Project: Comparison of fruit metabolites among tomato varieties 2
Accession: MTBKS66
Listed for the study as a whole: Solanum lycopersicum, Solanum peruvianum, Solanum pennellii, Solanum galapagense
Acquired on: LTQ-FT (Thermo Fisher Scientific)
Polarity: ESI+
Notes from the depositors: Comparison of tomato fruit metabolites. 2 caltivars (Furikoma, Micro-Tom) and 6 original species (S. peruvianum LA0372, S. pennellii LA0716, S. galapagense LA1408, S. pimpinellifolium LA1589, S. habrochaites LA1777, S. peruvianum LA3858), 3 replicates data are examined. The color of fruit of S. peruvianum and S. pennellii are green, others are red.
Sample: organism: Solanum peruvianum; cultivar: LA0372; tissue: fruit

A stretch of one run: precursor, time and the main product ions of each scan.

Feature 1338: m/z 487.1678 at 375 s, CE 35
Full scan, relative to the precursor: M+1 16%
145.1001 3
162.8392 14
253.1334 9
271.0364 5
289.0919 9
306.8633 4
324.9428 100
451.0239 2
469.2268 3

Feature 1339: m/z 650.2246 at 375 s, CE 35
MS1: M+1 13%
224.1696 5
274.2638 100
324.7006 52
487.3213 22
489.3300 23
621.2959 22

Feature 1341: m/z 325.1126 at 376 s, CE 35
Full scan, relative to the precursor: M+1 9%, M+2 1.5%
127.0621 8
145.0411 11
162.9040 14
216.8943 4
223.0884 3
247.0540 5
253.1051 10
258.1460 2
258.8177 14
270.9886 32
288.2920 23
288.9601 100
306.9454 8

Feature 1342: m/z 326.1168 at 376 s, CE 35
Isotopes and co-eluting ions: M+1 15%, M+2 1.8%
145.0688 6
146.0143 6
162.9893 9
164.0699 9
224.0579 4
248.1957 2
254.1273 12
259.2403 10
260.0566 11
271.9763 33
282.1063 10
289.3297 23
289.9735 100
308.0519 9

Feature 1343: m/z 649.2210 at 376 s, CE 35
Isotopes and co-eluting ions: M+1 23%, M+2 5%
207.1142 3
211.1345 3
223.2187 6
235.1327 9
247.1097 3
253.0850 5
271.0056 14
288.8795 35
324.9965 100
483.9594 5
559.0170 2

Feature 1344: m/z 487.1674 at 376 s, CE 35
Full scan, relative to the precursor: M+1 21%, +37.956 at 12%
162.9895 17
223.1703 3
259.1122 2
270.9727 5
289.0033 24
306.8965 3
325.0408 100
431.1949 4

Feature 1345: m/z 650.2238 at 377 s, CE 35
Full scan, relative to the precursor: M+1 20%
252.8972 16
271.9440 18
290.1053 5
325.1597 100
326.0470 12
433.8887 11
439.1354 21
486.6507 14
606.2172 13
622.2413 15
632.4025 40

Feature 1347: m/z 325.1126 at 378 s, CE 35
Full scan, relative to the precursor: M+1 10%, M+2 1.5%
127.0345 6
145.0072 8
162.9510 14
216.9177 3
222.9919 4
247.0690 3
253.0027 10
258.7918 13
271.0010 26
288.8197 100
307.0625 7

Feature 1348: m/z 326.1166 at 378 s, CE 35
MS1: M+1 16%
127.0832 3
128.0919 2
145.0801 4
146.1089 3
162.9444 8
163.9920 4
223.8456 5
254.0300 8
259.2896 6
259.9727 7
269.2319 4
271.9918 27
282.0221 6
289.9219 100
308.0762 7

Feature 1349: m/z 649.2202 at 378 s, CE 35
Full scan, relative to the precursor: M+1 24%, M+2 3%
246.9551 2
252.8661 2
271.1199 11
289.0331 9
324.9352 100
449.4733 10
486.1375 11
487.1359 10

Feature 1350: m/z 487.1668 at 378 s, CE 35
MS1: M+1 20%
145.1354 8
163.0485 10
229.1134 3
252.7953 3
258.9214 8
271.0008 8
288.8878 35
324.8415 100
430.8653 3
450.8177 4

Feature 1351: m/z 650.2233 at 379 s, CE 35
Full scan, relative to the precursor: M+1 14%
287.9542 41
289.0988 53
325.0713 100
326.0426 96
336.7064 29
339.8764 34
427.1935 18
486.5026 19
487.5700 62
488.5099 68
604.2396 54

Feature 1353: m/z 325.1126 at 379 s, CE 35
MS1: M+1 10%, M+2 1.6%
127.0413 7
144.9619 10
162.9869 16
211.0259 2
217.0682 3
223.1396 4
247.1529 4
252.9734 11
258.2551 4
258.9924 13
268.2214 2
271.0884 31
288.2947 21
288.9883 100
306.9826 8

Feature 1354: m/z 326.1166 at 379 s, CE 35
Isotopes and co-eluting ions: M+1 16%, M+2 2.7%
127.1260 4
128.0469 7
144.9722 5
145.9597 5
163.1156 8
164.0849 6
193.9828 2
224.1988 2
254.2834 9
259.8917 9
270.2755 3
271.9652 27
282.1251 17
289.8688 100
308.1261 10

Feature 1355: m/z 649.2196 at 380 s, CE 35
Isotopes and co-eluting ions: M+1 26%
240.9615 7
249.1982 3
271.1696 14
289.2014 3
325.0146 100
407.4872 9
486.7344 16
487.3365 4
594.9027 12
617.4719 11
630.8614 2

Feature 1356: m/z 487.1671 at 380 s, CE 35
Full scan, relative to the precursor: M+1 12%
162.9616 3
234.7752 5
241.2392 2
271.1001 7
289.0939 17
290.1952 3
307.1629 15
324.9184 100
358.1049 3
406.7390 3
431.3109 4
433.0450 2
450.4431 4

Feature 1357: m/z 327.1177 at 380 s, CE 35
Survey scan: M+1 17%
97.0995 2
100.0630 4
126.9582 6
129.1517 22
141.0920 4
145.0433 2
163.0180 9
174.8301 21
186.0963 2
215.0467 3
219.0184 3
222.8883 2
225.2084 2
228.1411 4
229.0324 4
233.2121 3
238.0493 4
251.0488 23
252.1494 5
252.9926 5
255.0139 9
270.0672 5
271.1362 7
272.9279 20
282.9270 13
284.0759 61
288.7617 17
290.9164 100
299.2158 2
309.2402 33
310.0331 3

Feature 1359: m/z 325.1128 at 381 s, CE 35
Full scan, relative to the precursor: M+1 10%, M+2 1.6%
127.0653 7
145.0043 9
162.9909 14
223.0847 2
247.0907 4
253.1225 8
258.1848 2
258.9845 11
271.0170 25
288.7816 100
307.0101 7

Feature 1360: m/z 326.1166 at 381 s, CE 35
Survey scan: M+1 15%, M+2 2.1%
128.1132 6
145.1123 5
145.9575 7
163.0836 9
193.1283 2
230.2170 2
248.3092 6
253.9603 6
259.2865 6
259.9635 12
269.3195 7
270.0647 11
271.0961 3
272.0263 41
282.0837 18
289.2185 13
289.8999 100
308.0791 18

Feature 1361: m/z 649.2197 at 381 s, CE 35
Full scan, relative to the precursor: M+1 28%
222.9057 26
240.9785 9
289.1087 29
306.9291 17
324.8839 100
348.3140 21
486.7487 27
594.9885 14
611.2573 16
621.2131 22
629.2076 15

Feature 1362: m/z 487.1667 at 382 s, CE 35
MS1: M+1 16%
145.1045 8
162.8236 3
198.9535 7
216.8096 3
247.1925 5
250.2562 19
252.9989 9
270.9945 6
276.7567 4
289.0874 28
307.2180 3
315.2946 3
325.1402 100
381.1585 2
397.0463 5
400.9701 3
421.3290 2
431.3766 6
443.4311 6
449.7935 3
459.2101 9
469.1931 12

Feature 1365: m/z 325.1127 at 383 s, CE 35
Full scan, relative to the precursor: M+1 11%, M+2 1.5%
127.1059 9
145.1080 12
163.0594 16
216.9305 3
223.0241 5
247.0322 5
253.0196 12
258.1874 4
258.8654 17
268.1846 4
271.0611 36
288.3137 32
288.9578 100
306.9582 9

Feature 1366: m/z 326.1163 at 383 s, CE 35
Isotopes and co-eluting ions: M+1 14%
126.9409 6
145.1066 8
146.0625 8
162.9150 4
163.8960 5
223.8012 4
254.2189 8
259.9869 15
269.2513 3
270.2211 10
271.9965 23
282.0922 19
288.7984 13
289.8846 100
307.7000 5
308.3177 3

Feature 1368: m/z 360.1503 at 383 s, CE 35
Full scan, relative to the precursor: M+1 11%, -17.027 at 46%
145.1093 2
163.0394 4
180.0797 6
198.1285 3
288.8621 8
306.8152 4
324.8869 100
342.0367 7
342.8597 11

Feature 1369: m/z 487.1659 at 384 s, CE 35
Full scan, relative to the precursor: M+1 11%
156.8922 2
163.1400 6
180.8567 4
183.1990 3
211.1499 6
216.9423 8
229.1978 14
246.9825 4
253.1239 6
258.8043 4
270.9283 10
287.1678 4
288.8812 32
305.9484 7
316.0396 3
323.1692 4
325.1195 100
343.2415 4
358.0771 4
374.7225 7
375.3387 5
431.0680 14
441.2554 12
450.9294 7
469.0038 12
469.9382 7

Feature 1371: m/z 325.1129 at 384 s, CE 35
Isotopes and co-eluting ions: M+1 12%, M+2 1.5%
145.0501 8
162.9478 14
217.0010 3
222.9777 4
247.1549 3
253.0123 10
258.2427 4
258.9339 11
268.2563 6
271.0178 25
288.8091 100
307.0547 9

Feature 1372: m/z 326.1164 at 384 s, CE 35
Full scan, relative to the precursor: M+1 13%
127.1121 4
128.0285 8
145.0447 6
145.9685 5
163.1546 10
163.9720 5
217.9543 3
223.9085 3
248.1071 5
254.0392 11
258.9208 3
259.8741 11
268.2992 3
269.2307 8
270.1435 13
271.9876 25
282.0568 24
283.1230 2
289.1772 12
289.8661 100
307.9878 8
309.0204 3

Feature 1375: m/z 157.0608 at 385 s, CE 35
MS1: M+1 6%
111.0879 100
139.0166 5

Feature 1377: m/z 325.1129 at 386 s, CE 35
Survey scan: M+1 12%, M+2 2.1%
127.1490 8
144.9773 11
163.0113 16
216.9910 2
223.2602 2
247.0020 3
253.0206 9
259.1388 7
268.2023 10
269.2732 2
270.9729 25
288.8520 100
307.0726 8

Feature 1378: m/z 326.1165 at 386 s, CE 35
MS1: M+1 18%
127.0630 4
128.1086 4
145.0092 7
145.9746 4
162.9748 5
163.8437 7
200.0514 3
224.2332 2
248.1366 5
254.0759 5
258.7949 2
260.2036 8
269.0999 10
270.3102 13
272.0560 33
282.1010 65
283.0552 3
289.0610 10
289.7744 100
308.0714 10

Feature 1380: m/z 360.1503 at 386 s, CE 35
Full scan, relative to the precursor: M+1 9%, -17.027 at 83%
144.8700 5
163.1076 5
180.0382 8
197.9391 7
288.7191 6
306.8798 12
324.8524 100
342.0477 11
342.7859 27

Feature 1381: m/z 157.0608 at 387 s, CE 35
111.1086 100
139.0949 4

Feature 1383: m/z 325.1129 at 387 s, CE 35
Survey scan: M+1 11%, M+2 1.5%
127.1071 12
145.0759 16
163.0093 25
192.8787 2
217.0419 4
223.0539 5
229.1721 2
247.0802 5
253.0090 13
259.0367 13
268.1418 8
269.2444 3
270.9650 36
288.3051 25
288.9701 100
307.0440 9

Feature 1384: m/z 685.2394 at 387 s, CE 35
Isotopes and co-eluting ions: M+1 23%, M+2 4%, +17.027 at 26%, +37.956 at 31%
341.1805 46
342.1893 22
476.2515 79
504.1523 54
540.2782 100
644.3817 23
655.2305 50

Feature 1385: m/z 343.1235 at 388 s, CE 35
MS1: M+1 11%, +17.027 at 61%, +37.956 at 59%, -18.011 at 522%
162.9699 7
259.1313 9
263.3304 5
289.8607 10
316.0627 6
325.0524 100
325.8560 11
328.2516 4

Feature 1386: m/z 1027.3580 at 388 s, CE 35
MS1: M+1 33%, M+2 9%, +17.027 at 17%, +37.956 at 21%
914.6306 100

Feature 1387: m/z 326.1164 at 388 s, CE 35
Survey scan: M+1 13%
128.0891 3
146.0642 4
162.9117 3
163.9954 2
258.7096 2
259.8843 7
269.1475 4
270.1932 7
272.0411 9
282.0074 100
289.0121 4
289.9661 37
307.9874 5

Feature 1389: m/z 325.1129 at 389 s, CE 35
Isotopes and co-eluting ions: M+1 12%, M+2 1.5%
97.1289 2
127.0866 12
144.9697 14
163.0986 23
216.9478 2
223.0120 4
247.1045 3
252.9357 12
258.7915 18
268.2137 9
269.2104 2
271.0883 29
288.1951 16
288.9784 100
307.0961 8

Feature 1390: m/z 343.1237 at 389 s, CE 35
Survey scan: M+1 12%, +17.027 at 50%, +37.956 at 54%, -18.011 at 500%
179.1216 5
278.1989 4
307.1891 8
324.8694 100
327.2051 7

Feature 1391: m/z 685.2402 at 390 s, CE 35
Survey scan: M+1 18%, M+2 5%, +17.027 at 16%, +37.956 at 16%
428.7873 79
430.1218 100
475.9456 55
506.0746 80
566.3975 58
625.4347 26
